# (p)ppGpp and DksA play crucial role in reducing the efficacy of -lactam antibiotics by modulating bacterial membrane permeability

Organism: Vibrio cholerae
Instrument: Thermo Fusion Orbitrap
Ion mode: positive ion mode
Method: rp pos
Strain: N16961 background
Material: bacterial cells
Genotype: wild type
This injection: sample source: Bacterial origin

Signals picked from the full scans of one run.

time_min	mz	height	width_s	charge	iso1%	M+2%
9.20	206.102	1.6e4	101	-	-	-
9.20	281.248	8.3e3	11	-	-	-
9.23	305.136	3.8e4	14	-	-	-
9.23	159.117	3.2e4	5	-	-	-
9.23	187.112	3.2e4	5	-	-	-
9.23	187.133	2.7e4	12	-	-	-
9.23	253.216	1.1e4	16	-	-	-
9.23	287.164	1.0e4	11	-	-	-
9.23	313.200	8.2e3	18	-	-	-
9.23	173.095	7.6e3	18	-	-	-
9.26	299.124	2.3e4	9	-	-	-
9.26	175.985	2.1e4	21	-	-	-
9.26	217.122	1.7e4	11	-	-	-
9.26	229.180	1.4e4	41	-	-	-
9.26	403.174	1.1e4	11	-	-	-
9.26	151.148	1.0e4	11	-	-	-
9.26	313.274	8.7e3	26	-	-	-
9.26	186.118	8.7e3	21	-	-	-
9.29	185.096	3.9e4	12	-	-	-
9.29	279.093	3.0e4	78	-	-	-
9.29	121.101	2.9e4	18	-	-	-
9.29	231.099	2.4e4	11	-	-	-
9.29	137.096	2.1e4	11	-	-	-
9.29	161.096	1.4e4	44	-	-	-
9.29	227.164	1.2e4	71	-	-	-
9.29	526.288	9.8e3	11	-	-	-
9.29	478.147	8.8e3	18	-	-	-
9.32	245.115	4.4e4	7	-	-	-
9.35	205.122	3.8e4	9	-	-	-
9.35	504.306	3.1e4	21	-	-	-
9.35	263.164	2.4e4	19	-	-	-
9.35	81.017	1.3e4	72	-	-	-
9.35	467.409	1.1e4	18	-	-	-
9.38	207.138	1.9e4	25	-	-	-
9.38	371.163	1.0e4	7	-	-	-
9.41	174.128	1.4e4	99	-	-	-
9.41	261.221	1.3e4	9	-	-	-
9.41	255.196	1.0e4	14	-	-	-
9.44	342.316	2.0e4	39	-	-	-
9.44	335.185	1.5e4	12	-	-	-
9.46	509.334	4.3e4	7	-	-	-
9.46	327.008	2.6e4	9	-	-	-
9.46	553.371	1.5e4	9	-	-	-
9.49	186.222	4.3e4	7	-	-	-
9.49	183.138	2.5e4	53	-	-	-
9.49	455.751	2.2e4	49	-	-	-
9.49	213.148	1.6e4	30	-	-	-
9.52	165.127	4.0e4	28	-	-	-
9.52	147.120	2.5e4	42	-	-	-
9.52	237.184	1.8e4	33	-	-	-
9.52	165.091	1.0e4	16	-	-	-
9.55	425.157	4.7e4	7	-	-	-
9.55	341.815	3.7e4	65	-	-	-
9.55	263.056	2.4e4	16	-	-	-
9.55	268.154	2.1e4	14	-	-	-
9.55	277.072	1.6e4	12	-	-	-
9.55	253.180	1.6e4	46	-	-	-
9.55	81.017	1.2e4	49	-	-	-
9.55	192.131	1.1e4	21	-	-	-
9.55	133.960	1.1e4	35	-	-	-
9.58	193.122	4.3e4	16	-	-	-
9.58	227.201	3.5e4	62	-	-	-
9.58	312.217	2.8e4	11	-	-	-
9.58	219.138	2.4e4	21	-	-	-
9.58	208.154	1.9e4	67	-	-	-
9.58	245.151	1.9e4	23	-	-	-
9.58	483.272	1.7e4	18	-	-	-
9.58	185.081	1.4e4	44	-	-	-
9.58	505.254	1.3e4	14	-	-	-
9.58	187.133	1.3e4	14	-	-	-
9.58	173.985	1.2e4	39	-	-	-
9.58	234.243	1.0e4	18	-	-	-
9.61	249.149	4.5e4	9	-	-	-
9.61	293.136	3.9e4	7	-	-	-
9.61	393.297	3.9e4	35	-	-	-
9.61	162.991	3.8e4	14	-	-	-
9.61	407.302	3.7e4	14	-	-	-
9.61	373.379	3.6e4	7	-	-	-
9.61	259.130	3.5e4	7	-	-	-
9.61	478.368	3.1e4	23	1	36	-
9.61	141.091	3.1e4	14	-	-	-
9.61	167.143	2.8e4	55	-	-	-
9.61	215.164	2.1e4	519	-	-	-
9.61	303.289	2.0e4	12	-	-	-
9.61	327.157	1.5e4	11	-	-	-
9.61	148.976	1.5e4	12	-	-	-
9.61	197.018	1.4e4	37	-	-	-
9.61	281.248	1.1e4	11	-	-	-
9.64	325.271	2.5e4	12	-	-	-
9.64	273.206	2.0e4	12	-	-	-
9.64	305.175	1.6e4	12	-	-	-
9.64	467.409	1.5e4	19	3	100	-
9.64	117.989	1.2e4	214	-	-	-
9.64	173.078	1.1e4	23	-	-	-
9.64	339.290	1.1e4	9	-	-	-
9.64	132.066	9.1e3	16	-	-	-
9.67	271.167	4.3e4	5	-	-	-
9.67	189.127	3.8e4	32	-	-	-
9.67	347.184	3.7e4	16	-	-	-
9.67	239.125	2.6e4	14	-	-	-
